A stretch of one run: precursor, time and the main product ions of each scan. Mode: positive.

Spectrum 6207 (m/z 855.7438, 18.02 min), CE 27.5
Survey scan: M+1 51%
ProductMz & I \\
67.0547 & 72.9 \\
80.0005 & 54.2 \\
81.0703 & 85.9 \\
95.0856 & 71.9 \\
109.1014 & 81.2 \\
137.0277 & 60.0 \\
184.0738 & 86.4 \\
319.0407 & 70.7 \\
471.3005 & 77.9 \\
599.5029 & 100.0 \\

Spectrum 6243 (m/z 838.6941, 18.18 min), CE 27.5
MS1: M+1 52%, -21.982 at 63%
ProductMz & I \\
91.9490 & 95.8 \\
91.9549 & 100.0 \\
95.0860 & 71.4 \\
109.1015 & 65.7 \\
133.1597 & 52.8 \\
184.0735 & 84.7 \\
226.9517 & 70.8 \\
408.3091 & 60.4 \\
484.1157 & 57.4 \\
493.4242 & 56.0 \\

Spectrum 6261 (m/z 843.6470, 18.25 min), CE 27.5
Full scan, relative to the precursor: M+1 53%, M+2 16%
ProductMz & I \\
91.9490 & 8.6 \\
91.9545 & 8.8 \\
184.0740 & 100.0 \\
480.9095 & 5.2 \\
482.1336 & 4.1 \\
513.4877 & 4.8 \\
525.0822 & 4.3 \\
822.1064 & 5.2 \\
843.6478 & 15.0 \\

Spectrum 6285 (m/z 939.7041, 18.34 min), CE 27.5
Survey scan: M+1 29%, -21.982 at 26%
ProductMz & I \\
69.0693 & 5.8 \\
91.9489 & 12.3 \\
91.9543 & 13.5 \\
141.0867 & 7.5 \\
185.0728 & 6.1 \\
229.1312 & 6.7 \\
317.2094 & 100.0 \\
559.3303 & 7.2 \\
635.4615 & 17.9 \\
645.4877 & 9.4 \\
659.4619 & 9.7 \\
824.4172 & 6.9 \\
939.7047 & 50.0 \\

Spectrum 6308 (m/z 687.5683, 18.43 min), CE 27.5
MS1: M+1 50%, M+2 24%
ProductMz & I \\
91.9529 & 27.9 \\
198.8123 & 9.0 \\
238.9437 & 8.7 \\
303.2296 & 19.6 \\
319.2249 & 100.0 \\
470.1712 & 9.6 \\
542.3940 & 10.7 \\
560.9811 & 11.1 \\
612.2911 & 10.0 \\
614.5486 & 10.3 \\
654.3099 & 11.9 \\
687.5618 & 42.0 \\

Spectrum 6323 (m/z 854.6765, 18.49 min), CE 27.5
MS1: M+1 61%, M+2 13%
ProductMz & I \\
60.0560 & 52.5 \\
91.9479 & 39.9 \\
91.9532 & 100.0 \\
165.0038 & 31.4 \\
184.0746 & 40.0 \\
486.5302 & 37.3 \\

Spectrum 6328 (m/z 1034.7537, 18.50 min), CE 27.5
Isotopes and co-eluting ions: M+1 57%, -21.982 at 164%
ProductMz & I \\
91.9478 & 12.3 \\
91.9529 & 22.6 \\
105.0185 & 9.5 \\
159.8849 & 9.1 \\
205.0537 & 10.5 \\
305.8173 & 11.5 \\
753.4655 & 13.5 \\
982.3275 & 11.8 \\
1034.7522 & 100.0 \\

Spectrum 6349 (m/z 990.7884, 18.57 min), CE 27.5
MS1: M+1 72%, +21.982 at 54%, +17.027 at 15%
ProductMz & I \\
90.9771 & 5.9 \\
91.9522 & 20.3 \\
92.0555 & 4.3 \\
131.0728 & 4.6 \\
282.2798 & 100.0 \\
310.3109 & 12.9 \\
334.3893 & 5.1 \\
705.4280 & 6.6 \\
807.7339 & 7.8 \\
874.7657 & 6.5 \\
878.0978 & 5.5 \\
971.5609 & 6.3 \\

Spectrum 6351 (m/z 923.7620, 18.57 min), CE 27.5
ProductMz & I \\
91.9504 & 100.0 \\
95.0862 & 20.0 \\
145.0421 & 20.7 \\
184.0740 & 43.0 \\
295.3384 & 23.3 \\
664.5332 & 24.5 \\

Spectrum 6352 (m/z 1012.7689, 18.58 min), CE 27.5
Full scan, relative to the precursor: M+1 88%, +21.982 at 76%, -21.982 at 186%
ProductMz & I \\
73.8921 & 22.3 \\
91.9494 & 100.0 \\
120.9670 & 39.1 \\
278.2279 & 25.8 \\
282.2789 & 22.7 \\
286.7354 & 23.0 \\
345.9616 & 26.1 \\
402.2418 & 25.8 \\
485.6569 & 25.9 \\
517.9589 & 33.5 \\
757.2527 & 25.9 \\
779.0830 & 24.9 \\
942.3555 & 25.9 \\

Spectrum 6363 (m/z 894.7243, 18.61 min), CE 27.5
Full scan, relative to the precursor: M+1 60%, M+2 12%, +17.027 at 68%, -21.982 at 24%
ProductMz & I \\
91.9527 & 40.3 \\
132.9559 & 8.1 \\
184.0736 & 14.5 \\
319.2240 & 12.2 \\
320.2282 & 11.5 \\
472.0325 & 9.5 \\
571.0898 & 10.1 \\
638.4844 & 16.4 \\
894.7261 & 100.0 \\

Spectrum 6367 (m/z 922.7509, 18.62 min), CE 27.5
ProductMz & I \\
80.0900 & 21.3 \\
83.8804 & 23.4 \\
90.9769 & 68.9 \\
91.9539 & 68.5 \\
106.1229 & 22.9 \\
152.0159 & 26.5 \\
158.9645 & 71.7 \\
184.0741 & 100.0 \\
185.0231 & 24.6 \\
326.8511 & 23.5 \\
620.4705 & 26.1 \\
727.7639 & 24.4 \\
741.5118 & 24.4 \\

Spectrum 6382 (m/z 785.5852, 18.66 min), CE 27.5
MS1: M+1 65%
ProductMz & I \\
90.9772 & 10.2 \\
91.9493 & 10.0 \\
109.1020 & 5.5 \\
184.0739 & 16.0 \\
439.3798 & 10.9 \\
461.3607 & 5.1 \\
467.4151 & 16.3 \\
489.3944 & 9.3 \\
495.4420 & 19.6 \\
517.4225 & 13.5 \\
717.6027 & 100.0 \\

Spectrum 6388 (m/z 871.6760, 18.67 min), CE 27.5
ProductMz & I \\
78.0464 & 31.4 \\
81.0703 & 58.3 \\
91.9528 & 95.0 \\
121.1026 & 41.4 \\
140.8706 & 33.0 \\
145.9126 & 30.6 \\
179.1435 & 56.2 \\
184.0749 & 67.9 \\
234.2352 & 36.1 \\
239.9876 & 35.4 \\
277.2174 & 100.0 \\
410.0511 & 38.2 \\
575.5068 & 44.0 \\
577.5208 & 48.1 \\
615.4963 & 40.3 \\
633.3361 & 33.6 \\

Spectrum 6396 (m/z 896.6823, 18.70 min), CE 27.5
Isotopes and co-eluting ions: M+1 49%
ProductMz & I \\
91.9533 & 100.0 \\
117.0281 & 31.7 \\
124.0079 & 26.9 \\
126.8436 & 25.5 \\
344.1440 & 25.9 \\
484.9570 & 27.5 \\
535.3636 & 36.9 \\
547.7955 & 28.3 \\

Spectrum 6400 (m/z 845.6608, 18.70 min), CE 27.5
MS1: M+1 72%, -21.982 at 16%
ProductMz & I \\
67.0548 & 7.9 \\
79.1075 & 6.1 \\
81.0701 & 7.8 \\
91.9480 & 13.0 \\
91.9534 & 17.7 \\
95.0860 & 8.7 \\
154.8407 & 6.6 \\
184.0741 & 18.1 \\
385.2734 & 7.3 \\
430.8008 & 7.7 \\
519.4406 & 20.2 \\
541.4227 & 22.2 \\
565.4221 & 21.2 \\
645.4872 & 17.1 \\
845.6647 & 100.0 \\

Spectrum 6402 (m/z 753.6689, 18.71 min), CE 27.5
ProductMz & I \\
82.3788 & 28.3 \\
86.6172 & 30.5 \\
87.6294 & 26.5 \\
91.9496 & 100.0 \\
96.2975 & 27.1 \\
117.1842 & 25.1 \\
150.3572 & 24.6 \\
184.0747 & 95.2 \\

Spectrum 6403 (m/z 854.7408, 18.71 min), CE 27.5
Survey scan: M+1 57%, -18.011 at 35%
ProductMz & I \\
69.9006 & 29.2 \\
71.0859 & 57.3 \\
91.9524 & 71.7 \\
93.0405 & 31.8 \\
95.0859 & 76.1 \\
109.1017 & 55.5 \\
127.1449 & 27.4 \\
183.1752 & 100.0 \\
184.0736 & 43.8 \\
226.9782 & 29.4 \\
439.3792 & 84.5 \\
637.5417 & 77.4 \\
775.1196 & 33.3 \\
783.2253 & 39.9 \\

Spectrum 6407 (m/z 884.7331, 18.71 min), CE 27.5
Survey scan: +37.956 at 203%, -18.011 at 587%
ProductMz & I \\
91.9487 & 74.1 \\
91.9550 & 60.7 \\
122.0176 & 32.5 \\
184.0736 & 100.0 \\
196.8039 & 31.0 \\
541.9960 & 31.4 \\

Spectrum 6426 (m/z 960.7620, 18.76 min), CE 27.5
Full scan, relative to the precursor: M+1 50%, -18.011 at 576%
ProductMz & I \\
79.0544 & 13.7 \\
91.9528 & 100.0 \\
104.8472 & 12.0 \\
141.8164 & 13.2 \\
260.0912 & 13.6 \\
649.5159 & 29.7 \\
712.7544 & 19.6 \\
754.9274 & 14.4 \\

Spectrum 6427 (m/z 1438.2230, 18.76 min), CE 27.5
ProductMz & I \\
183.1748 & 4.1 \\
439.3795 & 9.3 \\
461.3616 & 11.2 \\
495.4435 & 5.6 \\
517.4252 & 7.6 \\
521.4579 & 8.3 \\
543.4388 & 11.2 \\
717.6025 & 47.3 \\
743.6181 & 100.0 \\

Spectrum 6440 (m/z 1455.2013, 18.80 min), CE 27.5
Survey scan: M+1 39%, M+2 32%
ProductMz & I \\
105.0626 & 63.3 \\
186.2120 & 90.7 \\
378.9396 & 81.7 \\
528.2402 & 92.8 \\
548.4403 & 89.6 \\
774.3044 & 80.7 \\
870.0955 & 90.3 \\
993.7128 & 85.5 \\
1342.7719 & 91.7 \\
1349.8506 & 100.0 \\
1438.0311 & 99.4 \\

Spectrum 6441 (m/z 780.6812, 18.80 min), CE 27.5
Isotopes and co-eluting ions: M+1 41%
ProductMz & I \\
88.0631 & 18.7 \\
91.9526 & 100.0 \\
98.1272 & 22.0 \\
228.9509 & 21.6 \\
243.0669 & 25.5 \\
364.0830 & 20.8 \\
516.6146 & 23.2 \\
591.6985 & 24.0 \\
673.3135 & 25.6 \\
733.1749 & 23.1 \\

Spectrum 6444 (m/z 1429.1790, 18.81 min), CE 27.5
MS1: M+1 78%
ProductMz & I \\
121.8646 & 70.6 \\
209.8797 & 93.4 \\
227.2063 & 83.2 \\
346.3210 & 82.1 \\
483.0372 & 83.2 \\
772.7518 & 100.0 \\
1060.9097 & 89.2 \\

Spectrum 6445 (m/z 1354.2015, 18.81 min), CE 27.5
ProductMz & I \\
307.1245 & 51.2 \\
360.6583 & 52.9 \\
446.3740 & 50.3 \\
659.5996 & 84.1 \\
717.6105 & 100.0 \\
743.6193 & 97.9 \\
988.2858 & 53.9 \\
1248.1978 & 63.2 \\

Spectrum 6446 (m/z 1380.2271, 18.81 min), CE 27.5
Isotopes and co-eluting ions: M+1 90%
ProductMz & I \\
114.8392 & 33.2 \\
289.0886 & 33.4 \\
327.8553 & 30.2 \\
375.3629 & 32.6 \\
558.5142 & 38.4 \\
717.5991 & 45.5 \\
769.6303 & 100.0 \\

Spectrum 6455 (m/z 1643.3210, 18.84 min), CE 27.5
ProductMz & I \\
121.6152 & 6.5 \\
163.8121 & 6.8 \\
251.2750 & 9.2 \\
279.5587 & 9.6 \\
283.2661 & 10.2 \\
317.1899 & 10.3 \\
351.2281 & 9.3 \\
643.4731 & 17.9 \\
779.6172 & 13.2 \\
947.7164 & 83.3 \\
948.7197 & 100.0 \\
977.8741 & 12.1 \\
1251.8005 & 17.3 \\
1532.5413 & 14.3 \\

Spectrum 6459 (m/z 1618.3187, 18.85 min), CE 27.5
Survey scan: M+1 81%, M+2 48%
ProductMz & I \\
152.3138 & 39.5 \\
180.6726 & 41.0 \\
197.3321 & 43.0 \\
262.3589 & 46.5 \\
264.0689 & 44.9 \\
348.7070 & 50.7 \\
388.4226 & 47.5 \\
397.2184 & 51.5 \\
453.0292 & 59.1 \\
687.2295 & 59.7 \\
766.0347 & 64.7 \\
871.6910 & 89.4 \\
897.6972 & 100.0 \\
1147.0474 & 74.7 \\
1265.2301 & 74.6 \\
1586.7522 & 71.8 \\

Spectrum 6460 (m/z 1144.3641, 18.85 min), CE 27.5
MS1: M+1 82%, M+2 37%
ProductMz & I \\
91.9533 & 100.0 \\
167.0564 & 66.9 \\
225.0434 & 88.1 \\
230.9122 & 35.4 \\
239.0938 & 80.7 \\
768.8536 & 33.2 \\

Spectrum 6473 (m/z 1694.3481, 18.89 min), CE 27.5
ProductMz & I \\
119.8868 & 4.5 \\
182.9217 & 7.3 \\
204.1143 & 6.7 \\
239.0232 & 7.1 \\
254.5480 & 6.8 \\
515.5936 & 9.6 \\
669.4920 & 20.6 \\
947.7130 & 100.0 \\
997.7040 & 13.0 \\
1617.7720 & 13.3 \\

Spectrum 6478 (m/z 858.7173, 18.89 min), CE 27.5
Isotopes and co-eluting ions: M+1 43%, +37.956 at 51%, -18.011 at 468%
ProductMz & I \\
91.9534 & 36.7 \\
124.8919 & 7.7 \\
184.0733 & 100.0 \\
461.0789 & 9.9 \\
465.7621 & 9.2 \\
575.5058 & 19.7 \\
687.3839 & 11.1 \\

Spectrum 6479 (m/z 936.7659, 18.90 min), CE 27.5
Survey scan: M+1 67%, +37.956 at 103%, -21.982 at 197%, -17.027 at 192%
ProductMz & I \\
68.0005 & 25.3 \\
91.9496 & 100.0 \\
109.1019 & 36.5 \\
184.0752 & 44.5 \\
218.9135 & 34.4 \\
269.0433 & 30.8 \\
374.4002 & 35.4 \\
647.1262 & 47.3 \\
776.4731 & 38.0 \\
892.3626 & 34.5 \\

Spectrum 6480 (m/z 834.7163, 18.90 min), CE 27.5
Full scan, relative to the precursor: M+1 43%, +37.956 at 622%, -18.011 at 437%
ProductMz & I \\
91.9486 & 87.2 \\
91.9547 & 55.1 \\
127.1175 & 33.9 \\
184.0739 & 100.0 \\
215.0773 & 34.2 \\
347.6612 & 37.1 \\
526.5951 & 43.3 \\
575.5189 & 35.9 \\
683.5175 & 35.4 \\
717.9968 & 37.3 \\

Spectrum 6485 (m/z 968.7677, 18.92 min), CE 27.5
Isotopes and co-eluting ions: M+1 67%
ProductMz & I \\
67.0547 & 53.1 \\
79.0544 & 69.4 \\
81.0701 & 84.2 \\
83.0857 & 36.6 \\
91.0545 & 70.0 \\
91.9478 & 64.9 \\
91.9539 & 100.0 \\
93.0702 & 63.9 \\
95.0862 & 55.1 \\
105.0701 & 72.3 \\
107.0858 & 54.1 \\
109.1021 & 50.3 \\
119.0860 & 54.0 \\
121.1015 & 49.4 \\
131.0861 & 67.2 \\
161.1323 & 48.5 \\
184.0738 & 73.1 \\
282.2789 & 36.4 \\

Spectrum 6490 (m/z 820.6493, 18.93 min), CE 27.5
ProductMz & I \\
91.9529 & 92.4 \\
98.0062 & 29.5 \\
183.0628 & 30.7 \\
635.9417 & 42.0 \\
801.9720 & 41.7 \\
820.6441 & 100.0 \\

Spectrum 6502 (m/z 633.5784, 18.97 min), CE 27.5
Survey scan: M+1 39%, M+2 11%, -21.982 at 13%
ProductMz & I \\
91.0137 & 10.6 \\
91.9510 & 62.0 \\
104.8636 & 9.7 \\
112.8634 & 9.9 \\
115.1415 & 11.7 \\
391.2328 & 9.7 \\
456.1479 & 13.0 \\
603.9618 & 13.5 \\
633.5776 & 100.0 \\

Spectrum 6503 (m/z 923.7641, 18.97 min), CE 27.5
ProductMz & I \\
90.8764 & 9.8 \\
91.9483 & 21.3 \\
91.9542 & 30.6 \\
121.1035 & 11.2 \\
526.4301 & 12.7 \\
641.5063 & 12.7 \\
800.7324 & 13.3 \\
923.7628 & 100.0 \\

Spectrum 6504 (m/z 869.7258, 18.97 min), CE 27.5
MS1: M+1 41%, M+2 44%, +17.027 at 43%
ProductMz & I \\
67.0546 & 24.3 \\
81.0701 & 40.4 \\
91.9519 & 53.5 \\
178.1588 & 23.8 \\
319.2249 & 50.1 \\
408.0166 & 29.9 \\
563.3887 & 28.1 \\
609.0426 & 31.7 \\
610.3129 & 29.1 \\
869.7143 & 100.0 \\

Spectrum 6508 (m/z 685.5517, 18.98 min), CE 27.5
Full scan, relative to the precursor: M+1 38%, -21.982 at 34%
ProductMz & I \\
70.9322 & 15.0 \\
91.9533 & 78.7 \\
137.8403 & 15.1 \\
165.0080 & 15.6 \\
293.0465 & 15.2 \\
317.2091 & 100.0 \\
325.9937 & 22.9 \\
373.1124 & 16.3 \\
390.3198 & 19.5 \\
422.1013 & 22.8 \\
685.5463 & 24.3 \\

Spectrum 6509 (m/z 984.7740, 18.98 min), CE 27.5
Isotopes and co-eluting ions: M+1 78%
ProductMz & I \\
82.9042 & 15.3 \\
91.9514 & 100.0 \\
109.9240 & 18.2 \\
163.8660 & 21.7 \\
436.2736 & 19.8 \\
463.1812 & 20.1 \\
468.4698 & 18.9 \\

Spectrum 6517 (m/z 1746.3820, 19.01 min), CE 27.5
ProductMz & I \\
230.3863 & 12.9 \\
544.0740 & 17.2 \\
645.4965 & 18.4 \\
821.6716 & 47.8 \\
842.7653 & 21.8 \\
947.7163 & 100.0 \\
948.7198 & 68.6 \\
1483.4170 & 27.4 \\

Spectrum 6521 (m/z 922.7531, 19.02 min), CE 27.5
ProductMz & I \\
91.9504 & 100.0 \\
259.9091 & 30.8 \\
602.5774 & 38.5 \\

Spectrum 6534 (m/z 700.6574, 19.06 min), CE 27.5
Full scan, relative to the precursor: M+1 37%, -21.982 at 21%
ProductMz & I \\
56.0579 & 9.6 \\
61.9022 & 10.1 \\
91.9526 & 49.9 \\
138.9514 & 13.6 \\
276.7986 & 12.8 \\
700.6607 & 100.0 \\

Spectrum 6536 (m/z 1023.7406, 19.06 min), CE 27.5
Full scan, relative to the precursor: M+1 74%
ProductMz & I \\
71.0417 & 18.4 \\
91.9520 & 100.0 \\
163.0784 & 20.3 \\
262.2786 & 22.2 \\
1002.0213 & 25.1 \\
1023.7357 & 36.8 \\

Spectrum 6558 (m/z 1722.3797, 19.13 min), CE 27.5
ProductMz & I \\
128.7484 & 13.5 \\
132.3089 & 11.9 \\
134.1688 & 16.6 \\
146.0891 & 12.5 \\
153.8678 & 11.7 \\
396.3129 & 20.2 \\
564.7609 & 20.5 \\
621.4929 & 22.4 \\
821.6662 & 36.2 \\
923.7203 & 100.0 \\
924.7206 & 61.3 \\
1264.4309 & 25.7 \\

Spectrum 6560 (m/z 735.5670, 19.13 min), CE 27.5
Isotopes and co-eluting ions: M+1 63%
ProductMz & I \\
91.9519 & 27.6 \\
131.9813 & 5.6 \\
367.1222 & 6.8 \\
367.2249 & 100.0 \\
735.5669 & 42.0 \\

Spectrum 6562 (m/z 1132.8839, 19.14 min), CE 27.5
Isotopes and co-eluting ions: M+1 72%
ProductMz & I \\
86.0966 & 5.2 \\
91.9481 & 6.1 \\
91.9533 & 9.4 \\
184.0740 & 100.0 \\
252.2683 & 4.7 \\

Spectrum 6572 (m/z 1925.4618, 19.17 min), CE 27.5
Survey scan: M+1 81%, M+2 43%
ProductMz & I \\
470.4097 & 4.6 \\
621.4370 & 6.0 \\
645.4890 & 13.8 \\
647.5105 & 5.4 \\
669.4872 & 20.4 \\
670.4964 & 7.5 \\
693.4894 & 8.4 \\
959.8878 & 4.8 \\
973.7303 & 100.0 \\
974.7318 & 40.0 \\
1444.0286 & 5.9 \\

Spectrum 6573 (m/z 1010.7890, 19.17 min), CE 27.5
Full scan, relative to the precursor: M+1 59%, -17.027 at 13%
ProductMz & I \\
91.9525 & 100.0 \\
122.9342 & 14.9 \\
371.7667 & 20.0 \\
384.6776 & 21.9 \\
779.3714 & 19.2 \\

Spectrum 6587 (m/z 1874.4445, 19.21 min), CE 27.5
ProductMz & I \\
159.8273 & 4.1 \\
166.4646 & 4.4 \\
187.8409 & 4.5 \\
204.6714 & 5.0 \\
239.7944 & 5.8 \\
504.6978 & 8.6 \\
619.4729 & 8.2 \\
645.4885 & 20.6 \\
669.4887 & 24.9 \\
923.7103 & 54.2 \\
924.7142 & 20.0 \\
973.7262 & 100.0 \\
974.7302 & 41.2 \\
1143.8551 & 9.8 \\

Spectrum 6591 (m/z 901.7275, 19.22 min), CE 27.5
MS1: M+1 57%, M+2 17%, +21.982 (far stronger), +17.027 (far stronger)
ProductMz & I \\
67.0546 & 66.5 \\
81.0702 & 57.3 \\
83.0859 & 31.0 \\
91.9501 & 69.8 \\
93.0704 & 59.7 \\
95.0859 & 85.1 \\
121.1017 & 39.6 \\
147.1174 & 54.4 \\
155.8039 & 38.9 \\
184.0740 & 100.0 \\
187.1481 & 42.6 \\
203.1806 & 37.7 \\
205.1843 & 30.8 \\
217.1963 & 33.5 \\
285.2241 & 67.1 \\
337.2744 & 89.6 \\
373.2992 & 37.6 \\
901.7215 & 49.0 \\

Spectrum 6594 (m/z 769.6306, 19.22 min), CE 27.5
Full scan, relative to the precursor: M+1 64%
ProductMz & I \\
64.9565 & 20.1 \\
72.9941 & 21.5 \\
91.9530 & 83.3 \\
172.9550 & 21.2 \\
184.0739 & 25.4 \\
286.7822 & 23.6 \\
769.6323 & 100.0 \\

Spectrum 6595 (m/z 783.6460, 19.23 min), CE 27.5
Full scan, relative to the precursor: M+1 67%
ProductMz & I \\
91.9540 & 60.0 \\
112.1310 & 22.9 \\
119.9878 & 22.7 \\
123.9637 & 25.7 \\
168.1333 & 24.2 \\
184.0738 & 100.0 \\
195.2427 & 27.7 \\
278.8701 & 27.6 \\
481.4286 & 27.4 \\
492.0754 & 24.9 \\
783.6407 & 98.6 \\

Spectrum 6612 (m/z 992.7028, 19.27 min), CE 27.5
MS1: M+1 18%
ProductMz & I \\
83.9172 & 36.3 \\
91.9487 & 75.2 \\
91.9545 & 49.3 \\
103.0322 & 30.8 \\
187.8356 & 30.4 \\
295.0892 & 34.6 \\
389.1706 & 33.8 \\
924.7080 & 100.0 \\

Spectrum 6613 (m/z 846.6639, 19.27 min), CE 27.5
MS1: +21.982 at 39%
ProductMz & I \\
70.0125 & 26.3 \\
71.0858 & 29.3 \\
91.9478 & 58.4 \\
91.9540 & 100.0 \\
102.1197 & 27.8 \\
171.8636 & 29.5 \\
200.1380 & 29.8 \\
326.8113 & 29.2 \\
335.0430 & 34.0 \\
404.6658 & 28.7 \\
647.0593 & 30.7 \\
846.6638 & 78.3 \\

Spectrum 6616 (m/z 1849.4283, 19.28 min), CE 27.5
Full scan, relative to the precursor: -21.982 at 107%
ProductMz & I \\
133.4331 & 27.4 \\
139.8091 & 29.4 \\
155.4848 & 35.9 \\
191.3303 & 38.6 \\
297.9541 & 51.0 \\
327.4674 & 42.9 \\
390.0988 & 47.5 \\
499.1194 & 49.5 \\
815.9923 & 57.9 \\
897.7021 & 100.0 \\
973.7245 & 91.6 \\
974.7321 & 63.0 \\
1649.7418 & 67.6 \\

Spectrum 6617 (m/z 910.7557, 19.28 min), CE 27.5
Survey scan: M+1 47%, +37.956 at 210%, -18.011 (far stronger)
ProductMz & I \\
91.9534 & 100.0 \\
103.0824 & 23.6 \\
164.0114 & 27.1 \\
175.9578 & 24.5 \\
257.2679 & 27.7 \\
285.2733 & 26.0 \\
670.7984 & 26.1 \\
820.2528 & 27.8 \\

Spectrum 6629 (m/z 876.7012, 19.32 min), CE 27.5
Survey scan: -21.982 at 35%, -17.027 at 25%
ProductMz & I \\
91.9486 & 50.8 \\
91.9546 & 33.8 \\
123.9126 & 17.4 \\
184.0741 & 81.0 \\
215.7572 & 18.6 \\
275.1644 & 19.3 \\
311.7443 & 24.2 \\
438.9597 & 22.2 \\
876.7003 & 100.0 \\

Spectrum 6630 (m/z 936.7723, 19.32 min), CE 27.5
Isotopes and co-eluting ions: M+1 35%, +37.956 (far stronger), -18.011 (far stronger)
ProductMz & I \\
73.0934 & 27.5 \\
91.9491 & 100.0 \\
91.9552 & 72.5 \\
109.1173 & 27.8 \\
881.9606 & 41.0 \\

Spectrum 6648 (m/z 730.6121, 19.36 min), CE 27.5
ProductMz & I \\
53.0262 & 27.9 \\
58.9150 & 19.0 \\
91.9523 & 100.0 \\
337.1711 & 29.1 \\
511.0791 & 29.6 \\

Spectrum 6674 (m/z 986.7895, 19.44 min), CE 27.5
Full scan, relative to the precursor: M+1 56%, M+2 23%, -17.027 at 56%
ProductMz & I \\
91.9496 & 100.0 \\
172.0090 & 24.0 \\
205.7816 & 24.1 \\
275.9014 & 25.8 \\
336.8835 & 25.6 \\
681.0767 & 34.7 \\
747.3740 & 27.1 \\

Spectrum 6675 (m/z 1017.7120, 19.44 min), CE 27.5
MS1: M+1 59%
ProductMz & I \\
81.0703 & 4.9 \\
91.9526 & 18.9 \\
327.2325 & 5.2 \\
337.2729 & 7.2 \\
398.7540 & 4.2 \\
436.3986 & 4.1 \\
623.5070 & 5.0 \\
645.4874 & 30.3 \\
669.4824 & 11.5 \\
892.2582 & 4.2 \\
949.7292 & 100.0 \\

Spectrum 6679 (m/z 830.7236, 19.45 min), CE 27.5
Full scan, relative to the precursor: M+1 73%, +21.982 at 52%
ProductMz & I \\
66.9804 & 26.9 \\
67.0545 & 33.9 \\
78.1086 & 29.2 \\
81.0703 & 81.0 \\
83.0860 & 39.5 \\
91.9485 & 65.8 \\
91.9544 & 71.4 \\
95.0860 & 100.0 \\
109.1014 & 42.5 \\
121.1016 & 35.6 \\
135.1176 & 46.2 \\
184.0739 & 79.2 \\
533.4573 & 89.0 \\
559.4738 & 39.2 \\
561.4882 & 34.3 \\
773.6909 & 33.4 \\

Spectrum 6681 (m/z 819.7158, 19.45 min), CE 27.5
ProductMz & I \\
88.8754 & 28.5 \\
91.9488 & 100.0 \\
91.9548 & 71.8 \\
96.0894 & 30.9 \\
124.1186 & 34.9 \\
282.2809 & 79.4 \\
509.1027 & 37.7 \\
803.6498 & 44.2 \\

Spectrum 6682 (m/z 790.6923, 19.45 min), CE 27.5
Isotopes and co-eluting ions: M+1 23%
ProductMz & I \\
57.0704 & 39.8 \\
60.9860 & 31.4 \\
83.0859 & 48.1 \\
91.9537 & 100.0 \\
95.0862 & 49.0 \\
101.9455 & 34.5 \\
109.1022 & 36.4 \\
128.1044 & 32.1 \\
163.1474 & 35.1 \\
184.0737 & 59.2 \\
434.8531 & 38.5 \\
469.0024 & 40.0 \\
523.4692 & 38.1 \\
539.0706 & 41.5 \\

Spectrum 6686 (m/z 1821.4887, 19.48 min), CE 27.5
ProductMz & I \\
139.2378 & 51.7 \\
154.4633 & 48.9 \\
248.2487 & 62.7 \\
256.3209 & 60.8 \\
312.2110 & 66.1 \\
337.2778 & 68.0 \\
354.7769 & 76.7 \\
533.2368 & 80.2 \\
573.4924 & 100.0 \\
618.5825 & 93.7 \\
881.2675 & 88.1 \\

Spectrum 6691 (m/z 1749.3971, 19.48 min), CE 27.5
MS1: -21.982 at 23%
ProductMz & I \\
186.3464 & 10.5 \\
194.4066 & 9.0 \\
475.8949 & 14.9 \\
528.4189 & 13.3 \\
671.5050 & 20.1 \\
701.7258 & 14.9 \\
717.4976 & 17.0 \\
877.7740 & 15.1 \\
999.7469 & 100.0 \\
1000.7414 & 74.1 \\

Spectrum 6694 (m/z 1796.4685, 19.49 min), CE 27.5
ProductMz & I \\
132.2640 & 46.2 \\
136.7617 & 44.1 \\
201.3873 & 49.6 \\
202.5416 & 50.2 \\
218.5586 & 61.5 \\
239.2448 & 62.3 \\
296.6870 & 63.4 \\
348.9424 & 74.5 \\
382.3713 & 62.3 \\
402.6570 & 72.7 \\
504.4182 & 77.3 \\
1542.2488 & 100.0 \\

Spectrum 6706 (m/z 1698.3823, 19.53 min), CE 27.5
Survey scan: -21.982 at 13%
ProductMz & I \\
327.2302 & 4.8 \\
621.4890 & 4.4 \\
623.5093 & 5.1 \\
645.4887 & 25.6 \\
646.4953 & 11.8 \\
647.5052 & 6.9 \\
669.4905 & 10.3 \\
670.4886 & 5.1 \\
771.6533 & 5.7 \\
949.7276 & 100.0 \\
950.7328 & 83.7 \\
975.7433 & 6.8 \\
976.7443 & 8.9 \\

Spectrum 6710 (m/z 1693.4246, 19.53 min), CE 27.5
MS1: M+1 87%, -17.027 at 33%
ProductMz & I \\
116.7552 & 20.2 \\
117.0707 & 34.8 \\
121.1008 & 42.0 \\
131.0856 & 25.3 \\
133.1022 & 35.8 \\
135.7519 & 24.0 \\
211.8151 & 30.8 \\
279.0819 & 36.2 \\
337.2769 & 100.0 \\
623.5040 & 73.5 \\
1395.0580 & 54.1 \\
1422.4773 & 46.3 \\

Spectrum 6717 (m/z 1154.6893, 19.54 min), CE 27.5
ProductMz & I \\
90.9767 & 50.0 \\
91.9497 & 100.0 \\
91.9558 & 39.3 \\
158.9644 & 46.2 \\
226.9528 & 29.4 \\
467.4436 & 23.1 \\
581.8290 & 24.5 \\
608.7844 & 22.3 \\
654.8392 & 22.9 \\
1077.0591 & 24.8 \\

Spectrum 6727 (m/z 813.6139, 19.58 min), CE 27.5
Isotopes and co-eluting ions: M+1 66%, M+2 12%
ProductMz & I \\
86.0961 & 4.9 \\
90.9770 & 7.1 \\
91.9500 & 9.2 \\
109.1019 & 4.5 \\
151.0338 & 4.3 \\
183.1758 & 4.4 \\
184.0742 & 43.5 \\
363.6815 & 4.4 \\
467.4108 & 8.1 \\
489.3942 & 7.1 \\
495.4410 & 10.1 \\
517.4260 & 10.0 \\
523.4734 & 10.0 \\
542.0303 & 5.0 \\
545.4523 & 7.6 \\
651.0920 & 4.9 \\
745.6325 & 100.0 \\

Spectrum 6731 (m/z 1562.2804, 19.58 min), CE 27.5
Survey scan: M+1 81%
ProductMz & I \\
134.4817 & 18.6 \\
151.6010 & 18.6 \\
152.0390 & 18.1 \\
191.8482 & 22.8 \\
335.5110 & 26.3 \\
382.1049 & 37.1 \\
420.5325 & 32.8 \\
745.6276 & 64.5 \\
771.6514 & 100.0 \\
873.4974 & 38.4 \\
1131.8934 & 42.8 \\

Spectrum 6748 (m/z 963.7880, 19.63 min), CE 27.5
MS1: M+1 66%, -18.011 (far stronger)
ProductMz & I \\
68.8214 & 19.8 \\
91.9505 & 100.0 \\
187.4031 & 23.2 \\
638.1009 & 24.6 \\

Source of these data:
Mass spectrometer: Thermo Q Exactive Orbitrap
Study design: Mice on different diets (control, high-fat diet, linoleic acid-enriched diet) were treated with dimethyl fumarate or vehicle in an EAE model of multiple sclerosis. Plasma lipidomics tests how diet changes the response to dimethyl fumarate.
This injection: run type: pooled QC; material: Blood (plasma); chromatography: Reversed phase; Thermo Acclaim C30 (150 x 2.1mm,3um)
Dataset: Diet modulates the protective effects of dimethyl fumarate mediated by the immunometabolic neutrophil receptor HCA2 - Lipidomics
